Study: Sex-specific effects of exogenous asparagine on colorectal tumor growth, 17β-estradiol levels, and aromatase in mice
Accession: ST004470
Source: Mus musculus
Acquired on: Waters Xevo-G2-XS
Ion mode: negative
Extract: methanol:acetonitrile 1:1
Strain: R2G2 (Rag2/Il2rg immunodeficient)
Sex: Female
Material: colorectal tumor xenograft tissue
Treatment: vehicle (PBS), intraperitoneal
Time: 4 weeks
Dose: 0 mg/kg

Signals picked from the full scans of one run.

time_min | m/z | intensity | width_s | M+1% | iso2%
1.17 | 135.970 | 1.3e3 | 2 | - | -
1.17 | 1032.795 | 1.2e3 | 23 | - | -
1.17 | 1005.768 | 1.8e3 | 14 | - | -
1.17 | 754.534 | 1.5e3 | 11 | - | -
1.17 | 597.523 | 1.1e3 | 6 | - | -
1.17 | 309.279 | 9.7e2 | 5 | - | -
1.18 | 756.550 | 1.6e3 | 11 | - | -
1.18 | 853.660 | 9.2e2 | 2 | - | -
1.18 | 673.499 | 9.2e2 | 8 | - | -
1.18 | 988.765 | 3.1e3 | 26 | - | -
1.18 | 986.754 | 2.5e3 | 14 | 58 | -
1.18 | 768.516 | 2.2e3 | 22 | - | -
1.18 | 701.516 | 1.8e3 | 2 | - | -
1.18 | 83.049 | 1.7e3 | 22 | - | -
1.18 | 907.630 | 1.4e3 | 24 | - | -
1.18 | 965.773 | 1.4e3 | 27 | - | -
1.18 | 887.608 | 1.1e3 | 10 | - | -
1.18 | 784.616 | 9.9e2 | 14 | - | -
1.18 | 963.766 | 9.8e2 | 2 | - | -
1.19 | 291.168 | 4.7e3 | 18 | - | -
1.19 | 391.222 | 4.2e3 | 13 | - | -
1.19 | 905.617 | 2.0e3 | 44 | - | -
1.19 | 961.740 | 2.0e3 | 26 | - | -
1.19 | 990.780 | 1.6e3 | 30 | - | -
1.19 | 374.140 | 1.4e3 | 22 | - | -
1.19 | 718.535 | 1.3e3 | 12 | - | -
1.19 | 1010.764 | 1.1e3 | 2 | - | -
1.19 | 699.492 | 1.0e3 | 2 | - | -
1.19 | 427.195 | 1.0e3 | 20 | - | -
1.19 | 963.758 | 1.0e3 | 24 | - | -
1.19 | 601.317 | 3.1e3 | 17 | 37 | -
1.19 | 280.235 | 2.7e3 | 5 | - | -
1.19 | 696.651 | 1.5e3 | 3 | - | -
1.19 | 872.662 | 1.3e3 | 4 | - | -
1.19 | 373.126 | 1.0e3 | 9 | - | -
1.19 | 156.010 | 9.9e2 | 48 | - | -
1.20 | 751.513 | 1.3e3 | 4 | - | -
1.20 | 763.527 | 1.1e3 | 2 | - | -
1.20 | 777.551 | 4.0e3 | 10 | - | -
1.20 | 1008.794 | 1.7e3 | 37 | - | -
